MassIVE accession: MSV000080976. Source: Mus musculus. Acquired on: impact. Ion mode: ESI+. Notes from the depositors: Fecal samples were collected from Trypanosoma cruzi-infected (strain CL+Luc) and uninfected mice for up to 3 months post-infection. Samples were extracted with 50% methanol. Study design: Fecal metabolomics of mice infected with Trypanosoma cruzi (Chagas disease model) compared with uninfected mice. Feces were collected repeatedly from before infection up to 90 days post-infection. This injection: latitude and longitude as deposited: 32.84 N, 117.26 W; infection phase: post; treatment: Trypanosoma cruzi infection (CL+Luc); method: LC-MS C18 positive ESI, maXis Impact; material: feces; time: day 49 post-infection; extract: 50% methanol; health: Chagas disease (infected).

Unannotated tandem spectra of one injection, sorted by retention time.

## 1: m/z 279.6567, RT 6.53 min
intermediate (5-25%): m/z 131.006 154.946 172.956
dominant (above 25% of base peak): m/z 86.102 104.112 125.004 136.936 184.078 198.971 216.983

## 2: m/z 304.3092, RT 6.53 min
intermediate (5-25%): m/z 92.062 95.092 159.119 213.245 240.271 266.283
dominant (above 25% of base peak): m/z 91.059 212.242 254.289 284.298

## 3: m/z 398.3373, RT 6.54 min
intermediate (5-25%): m/z 109.106 121.105 144.107 159.121 161.136 339.257 340.260 379.316 396.350
dominant (above 25% of base peak): m/z 85.034

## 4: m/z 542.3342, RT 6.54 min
intermediate (5-25%): m/z 146.987 166.091 337.279 421.125 498.495 504.350
dominant (above 25% of base peak): m/z 104.112 184.077 483.250 484.254

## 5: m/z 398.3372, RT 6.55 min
intermediate (5-25%): m/z 81.076 121.106 135.087 135.122 144.107 149.137 175.153 339.257 396.352
dominant (above 25% of base peak): m/z 85.034

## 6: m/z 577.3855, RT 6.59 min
intermediate (5-25%): m/z 97.070 109.070 159.033 271.209 365.321
dominant (above 25% of base peak): m/z 141.023 257.194 383.333 384.337 401.344

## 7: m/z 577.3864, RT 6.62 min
intermediate (5-25%): m/z 97.070 109.070 159.033 257.192 271.207 365.323
dominant (above 25% of base peak): m/z 141.022 383.333 384.336 401.342

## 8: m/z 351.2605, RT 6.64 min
intermediate (5-25%): m/z 95.092 98.982 123.050 124.046 168.067 197.055 233.000 311.195 325.210
dominant (above 25% of base peak): m/z 349.238

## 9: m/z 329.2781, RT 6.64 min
dominant (above 25% of base peak): m/z 81.076 93.076 95.091 107.090 109.107 121.106 135.121 149.138 261.225 279.234

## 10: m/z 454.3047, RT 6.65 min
intermediate (5-25%): m/z 125.102 133.105 135.123 143.112 239.185 282.284 314.278
dominant (above 25% of base peak): m/z 185.138 313.275 437.342

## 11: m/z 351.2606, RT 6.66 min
minor (below 5%): m/z 124.053 137.066 305.250
intermediate (5-25%): m/z 95.092 333.246 349.237
dominant (above 25% of base peak): m/z 123.049

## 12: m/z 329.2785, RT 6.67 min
dominant (above 25% of base peak): m/z 81.076 95.091 107.092 109.106 121.107 123.121 133.105 135.121 147.122 261.226

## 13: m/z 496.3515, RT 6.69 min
minor (below 5%): m/z 86.102 313.278
intermediate (5-25%): m/z 104.112 125.004 185.080
dominant (above 25% of base peak): m/z 184.077

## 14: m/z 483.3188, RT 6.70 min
minor (below 5%): m/z 104.112 309.300 313.280 480.275
intermediate (5-25%): m/z 133.105 184.077 308.299 333.245 339.289
dominant (above 25% of base peak): m/z 481.331

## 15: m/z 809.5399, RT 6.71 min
intermediate (5-25%): m/z 496.338
dominant (above 25% of base peak): m/z 131.075 351.252 353.205 459.250 481.331 483.310 518.322 737.508 738.502

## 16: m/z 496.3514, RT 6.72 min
intermediate (5-25%): m/z 86.102 104.112 125.005 185.080 313.277
dominant (above 25% of base peak): m/z 184.077

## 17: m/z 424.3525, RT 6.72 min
intermediate (5-25%): m/z 86.037 95.091 144.107 147.122 149.100 151.079 189.130 353.204
dominant (above 25% of base peak): m/z 85.034 335.192

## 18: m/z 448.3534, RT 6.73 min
intermediate (5-25%): m/z 93.077 107.091 121.105 135.122 144.107
dominant (above 25% of base peak): m/z 85.034 133.105 149.101 165.095 189.131

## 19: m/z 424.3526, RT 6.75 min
intermediate (5-25%): m/z 109.105 144.106 175.115 203.147 336.197
dominant (above 25% of base peak): m/z 85.035 149.101 189.131 335.190 353.204

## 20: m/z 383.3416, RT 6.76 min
dominant (above 25% of base peak): m/z 81.076 95.091 105.075 133.106 145.106 147.121 157.106 159.121 199.152 365.322

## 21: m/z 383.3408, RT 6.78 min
dominant (above 25% of base peak): m/z 105.075 109.106 133.106 135.121 145.105 147.121 157.106 159.122 161.136 365.322

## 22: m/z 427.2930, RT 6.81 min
intermediate (5-25%): m/z 85.034 121.106 161.138 175.117 203.147 424.341 425.284 425.346
dominant (above 25% of base peak): m/z 149.100 189.131

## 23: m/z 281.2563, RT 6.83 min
dominant (above 25% of base peak): m/z 81.076 83.092 93.075 95.091 107.090 109.106 119.090 121.106 133.105 161.138

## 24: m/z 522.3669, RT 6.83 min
minor (below 5%): m/z 86.102
intermediate (5-25%): m/z 104.112 125.004 185.080
dominant (above 25% of base peak): m/z 184.077

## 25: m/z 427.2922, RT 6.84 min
intermediate (5-25%): m/z 85.033 150.106 151.082 203.146 338.213
dominant (above 25% of base peak): m/z 149.101 184.077 189.132 337.209 355.218

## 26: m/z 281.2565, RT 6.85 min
dominant (above 25% of base peak): m/z 81.075 83.091 93.075 95.091 107.091 109.106 119.090 121.106 133.106 147.122

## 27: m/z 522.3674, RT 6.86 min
minor (below 5%): m/z 504.347
intermediate (5-25%): m/z 104.112 125.005 185.081
dominant (above 25% of base peak): m/z 184.078

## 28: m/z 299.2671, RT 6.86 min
dominant (above 25% of base peak): m/z 81.076 83.091 93.075 95.091 97.107 107.091 109.106 121.106 133.106 135.121

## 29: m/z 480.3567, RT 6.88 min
intermediate (5-25%): m/z 86.102 165.095 166.066 185.080 355.216
dominant (above 25% of base peak): m/z 104.112 125.005 181.030 184.077 240.102

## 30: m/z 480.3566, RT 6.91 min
intermediate (5-25%): m/z 86.101 165.095 166.067 337.208 355.220
dominant (above 25% of base peak): m/z 104.112 125.005 181.030 184.077 240.103

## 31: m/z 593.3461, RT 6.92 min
minor (below 5%): m/z 181.109
intermediate (5-25%): m/z 263.241 302.161 303.172 466.236
dominant (above 25% of base peak): m/z 180.106 301.158

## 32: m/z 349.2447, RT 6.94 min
intermediate (5-25%): m/z 116.989 167.038 177.103 190.988 235.099 291.158
dominant (above 25% of base peak): m/z 98.979 123.047 151.079 191.109

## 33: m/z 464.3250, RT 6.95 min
intermediate (5-25%): m/z 149.100 155.013 189.130 191.112 315.230 390.280 446.306
dominant (above 25% of base peak): m/z 292.303 293.307 310.312

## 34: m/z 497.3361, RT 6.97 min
intermediate (5-25%): m/z 104.111 191.109 322.166 350.743 477.297 479.313 494.310
dominant (above 25% of base peak): m/z 184.077 495.310

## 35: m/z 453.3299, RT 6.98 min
dominant (above 25% of base peak): m/z 81.076 95.091 115.040 137.064 147.124 165.095 317.246 361.276 450.359 451.359

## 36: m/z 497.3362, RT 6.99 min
intermediate (5-25%): m/z 86.101 104.112 109.107 135.121 185.081 258.118 479.306 495.248
dominant (above 25% of base peak): m/z 184.077 495.315

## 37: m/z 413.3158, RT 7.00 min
intermediate (5-25%): m/z 121.106 123.049 135.121 147.121 163.078 343.225 355.219
dominant (above 25% of base peak): m/z 137.064 177.094 191.111

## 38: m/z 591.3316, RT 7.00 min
minor (below 5%): m/z 181.110
intermediate (5-25%): m/z 299.143 302.160 303.172 466.237
dominant (above 25% of base peak): m/z 180.106 301.158

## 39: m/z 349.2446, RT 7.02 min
dominant (above 25% of base peak): m/z 81.076 98.981 123.048 151.078 161.136 190.990 347.259

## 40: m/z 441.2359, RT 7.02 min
intermediate (5-25%): m/z 107.091 109.106 119.093 123.123 151.080
dominant (above 25% of base peak): m/z 105.076 135.121 149.100 165.094 189.133

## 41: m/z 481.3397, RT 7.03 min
intermediate (5-25%): m/z 86.102 125.004
dominant (above 25% of base peak): m/z 104.113 165.096 184.077 187.039 224.094 317.247 318.253 479.310

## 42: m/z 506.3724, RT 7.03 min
minor (below 5%): m/z 105.115 185.083
intermediate (5-25%): m/z 86.102 181.030 240.102 503.316
dominant (above 25% of base peak): m/z 104.112 125.005 184.077

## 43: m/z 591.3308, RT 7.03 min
intermediate (5-25%): m/z 131.075 181.110 299.143 302.161 303.173 466.233 467.240
dominant (above 25% of base peak): m/z 180.106 301.158

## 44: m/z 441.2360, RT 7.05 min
dominant (above 25% of base peak): m/z 109.106 121.106 145.105 149.099 149.136 159.121 161.139 165.097 175.153 189.132

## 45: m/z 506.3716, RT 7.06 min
intermediate (5-25%): m/z 86.102 131.073 181.029 452.276 503.313 503.354
dominant (above 25% of base peak): m/z 104.112 125.005 184.077 240.102

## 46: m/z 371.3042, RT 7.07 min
dominant (above 25% of base peak): m/z 95.091 107.091 121.106 133.106 135.122 147.121 149.137 161.136 175.152 215.183

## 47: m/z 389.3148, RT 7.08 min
dominant (above 25% of base peak): m/z 107.091 109.106 121.106 133.105 135.121 147.121 149.137 161.137 215.183 371.298

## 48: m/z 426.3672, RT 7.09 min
intermediate (5-25%): m/z 107.090 147.121 151.080 175.116
dominant (above 25% of base peak): m/z 85.034 121.106 149.137 371.296 372.299 426.361

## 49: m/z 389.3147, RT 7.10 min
dominant (above 25% of base peak): m/z 95.091 107.092 109.106 133.105 135.122 147.121 149.137 161.136 215.184 371.298

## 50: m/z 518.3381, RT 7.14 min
dominant (above 25% of base peak): m/z 103.042 184.076 313.201 482.315 482.826 489.327 515.258 515.332 515.369 516.375

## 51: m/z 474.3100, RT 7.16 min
intermediate (5-25%): m/z 107.090 149.100 151.075 163.153 165.094 205.128 230.122 439.290
dominant (above 25% of base peak): m/z 438.290 438.788

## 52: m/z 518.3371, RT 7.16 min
dominant (above 25% of base peak): m/z 117.096 184.077 375.202 489.332 491.290 515.272 515.322 515.357 516.321 516.373

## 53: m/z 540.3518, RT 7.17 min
dominant (above 25% of base peak): m/z 95.091 117.096 361.192 419.228 497.362 498.500 504.326 511.336 535.311 538.350

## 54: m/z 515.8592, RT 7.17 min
intermediate (5-25%): m/z 81.076
dominant (above 25% of base peak): m/z 87.050 103.043 117.097 175.138 375.202 433.243 513.351 514.266 514.350

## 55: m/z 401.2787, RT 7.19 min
minor (below 5%): m/z 107.090 159.121 189.096
intermediate (5-25%): m/z 81.076 109.107 135.121 152.084 205.127
dominant (above 25% of base peak): m/z 151.080 191.112

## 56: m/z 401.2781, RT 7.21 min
intermediate (5-25%): m/z 121.106 135.118 147.122 149.138 152.083 177.097 205.126 257.233
dominant (above 25% of base peak): m/z 151.080 191.111

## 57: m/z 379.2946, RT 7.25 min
intermediate (5-25%): m/z 124.051 321.217 333.284 339.217 357.225 361.275
dominant (above 25% of base peak): m/z 123.049

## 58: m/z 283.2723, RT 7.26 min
dominant (above 25% of base peak): m/z 83.091 93.075 95.091 97.071 97.106 107.091 109.106 121.106 135.121 149.137

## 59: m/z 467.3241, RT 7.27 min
minor (below 5%): m/z 151.081
intermediate (5-25%): m/z 194.131 465.299
dominant (above 25% of base peak): m/z 317.248 318.252

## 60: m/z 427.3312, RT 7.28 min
minor (below 5%): m/z 177.093 375.245
intermediate (5-25%): m/z 135.121 152.084 191.111 205.124 339.223 357.234
dominant (above 25% of base peak): m/z 151.080
